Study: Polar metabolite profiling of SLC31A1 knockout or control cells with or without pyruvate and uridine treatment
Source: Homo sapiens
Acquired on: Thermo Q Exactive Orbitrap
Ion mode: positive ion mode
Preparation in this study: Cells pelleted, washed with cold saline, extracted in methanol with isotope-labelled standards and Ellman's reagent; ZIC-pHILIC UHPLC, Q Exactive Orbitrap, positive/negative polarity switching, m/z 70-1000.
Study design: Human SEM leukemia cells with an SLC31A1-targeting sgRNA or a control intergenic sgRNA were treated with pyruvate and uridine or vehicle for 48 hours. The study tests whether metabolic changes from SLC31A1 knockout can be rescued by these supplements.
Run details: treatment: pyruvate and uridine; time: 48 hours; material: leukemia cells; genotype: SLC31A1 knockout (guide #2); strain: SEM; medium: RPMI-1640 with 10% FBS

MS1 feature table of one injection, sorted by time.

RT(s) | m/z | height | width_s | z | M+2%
536 | 258.072 | 6.8e4 | 10 | - | -
538 | 416.066 | 3.7e5 | 28 | 1 | -
538 | 789.123 | 1.3e5 | 9 | - | -
538 | 693.129 | 1.2e5 | 34 | - | -
538 | 311.050 | 1.2e5 | 6 | - | -
538 | 420.317 | 1.1e5 | 31 | - | -
538 | 159.029 | 1.0e5 | 19 | - | -
538 | 139.039 | 7.3e4 | 10 | - | -
539 | 363.091 | 3.7e5 | 22 | - | -
539 | 144.982 | 3.0e5 | 49 | - | -
539 | 410.072 | 2.5e5 | 22 | - | -
539 | 452.320 | 9.2e4 | 21 | - | -
539 | 318.080 | 8.6e4 | 25 | - | -
539 | 73.789 | 7.1e4 | 13 | - | -
541 | 375.039 | 3.7e5 | 21 | 1 | -
541 | 158.154 | 3.3e5 | 18 | - | -
541 | 73.790 | 3.1e5 | 12 | - | -
541 | 848.124 | 2.3e5 | 10 | - | -
541 | 347.058 | 2.2e5 | 36 | - | -
541 | 85.052 | 2.2e5 | 12 | - | -
541 | 469.069 | 1.6e5 | 9 | - | -
541 | 429.058 | 1.5e5 | 28 | - | -
541 | 80.049 | 1.3e5 | 13 | - | -
541 | 391.017 | 1.3e5 | 22 | - | -
541 | 393.115 | 9.8e4 | 10 | - | -
541 | 449.068 | 9.6e4 | 21 | - | -
541 | 75.031 | 8.8e4 | 6 | - | -
541 | 233.084 | 8.2e4 | 10 | - | -
541 | 232.100 | 7.9e4 | 19 | - | -
541 | 216.050 | 7.1e4 | 40 | - | -
542 | 147.030 | 3.6e5 | 12 | - | -
542 | 181.097 | 2.3e5 | 40 | - | -
542 | 102.128 | 2.2e5 | 181 | - | -
542 | 147.066 | 2.1e5 | 13 | - | -
542 | 539.172 | 1.5e5 | 13 | - | -
542 | 507.126 | 1.5e5 | 12 | - | -
542 | 321.079 | 1.3e5 | 31 | - | -
542 | 253.091 | 9.7e4 | 27 | - | -
542 | 172.116 | 6.6e4 | 6 | - | -
544 | 147.124 | 3.1e5 | 15 | - | -
544 | 492.114 | 1.8e5 | 10 | - | -
544 | 301.113 | 1.4e5 | 12 | - | -
544 | 327.070 | 1.4e5 | 21 | - | -
544 | 686.091 | 1.3e5 | 12 | - | -
544 | 225.039 | 1.0e5 | 25 | - | -
544 | 259.092 | 1.0e5 | 27 | - | -
544 | 200.068 | 9.5e4 | 7 | - | -
544 | 285.059 | 9.0e4 | 18 | - | -
545 | 74.023 | 4.2e5 | 12 | - | -
545 | 88.039 | 3.4e5 | 15 | - | -
545 | 245.076 | 3.0e5 | 16 | - | -
545 | 178.134 | 2.0e5 | 36 | - | -
545 | 457.129 | 1.7e5 | 12 | - | -
545 | 253.104 | 1.0e5 | 167 | - | -
545 | 178.123 | 9.4e4 | 16 | - | -
545 | 266.106 | 7.5e4 | 13 | - | -
547 | 190.071 | 4.1e5 | 15 | - | -
547 | 543.167 | 3.4e5 | 12 | 1 | -
547 | 134.058 | 3.1e5 | 12 | - | -
547 | 157.061 | 2.9e5 | 15 | - | -
547 | 281.061 | 2.6e5 | 31 | - | -
547 | 301.052 | 2.5e5 | 13 | - | -
547 | 265.111 | 2.3e5 | 36 | - | -
547 | 414.122 | 1.5e5 | 34 | - | -
547 | 155.045 | 1.3e5 | 25 | - | -
547 | 254.087 | 1.2e5 | 12 | - | -
547 | 190.119 | 1.2e5 | 16 | - | -
547 | 299.071 | 9.9e4 | 28 | - | -
547 | 330.064 | 9.5e4 | 9 | - | -
547 | 205.082 | 9.0e4 | 9 | - | -
547 | 376.085 | 8.4e4 | 15 | - | -
547 | 486.144 | 8.1e4 | 13 | - | -
547 | 132.102 | 7.7e4 | 9 | - | -
547 | 189.087 | 7.4e4 | 6 | - | -
547 | 199.071 | 6.8e4 | 13 | - | -
547 | 352.122 | 6.6e4 | 21 | - | -
548 | 147.071 | 4.1e5 | 6 | - | -
548 | 239.066 | 3.3e5 | 16 | - | -
548 | 364.096 | 1.4e5 | 19 | - | -
548 | 137.071 | 1.0e5 | 37 | - | -
548 | 305.086 | 9.2e4 | 27 | - | -
548 | 244.165 | 8.8e4 | 30 | - | -
548 | 304.113 | 7.7e4 | 7 | - | -
548 | 451.105 | 7.0e4 | 15 | - | -
548 | 161.165 | 6.6e4 | 13 | - | -
548 | 269.106 | 6.5e4 | 16 | - | -
549 | 303.081 | 3.0e5 | 15 | - | -
549 | 410.127 | 2.0e5 | 46 | - | -
549 | 127.039 | 1.6e5 | 19 | - | -
549 | 460.053 | 1.2e5 | 34 | - | -
549 | 427.097 | 1.2e5 | 18 | - | -
549 | 369.052 | 1.1e5 | 24 | - | -
549 | 376.094 | 9.1e4 | 21 | - | -
549 | 348.091 | 8.6e4 | 9 | - | -
549 | 177.066 | 8.3e4 | 15 | - | -
549 | 211.071 | 8.3e4 | 18 | - | -
549 | 400.097 | 7.4e4 | 7 | - | -
549 | 279.090 | 7.4e4 | 7 | - | -
549 | 234.060 | 7.3e4 | 6 | - | -
549 | 159.076 | 7.1e4 | 13 | - | -
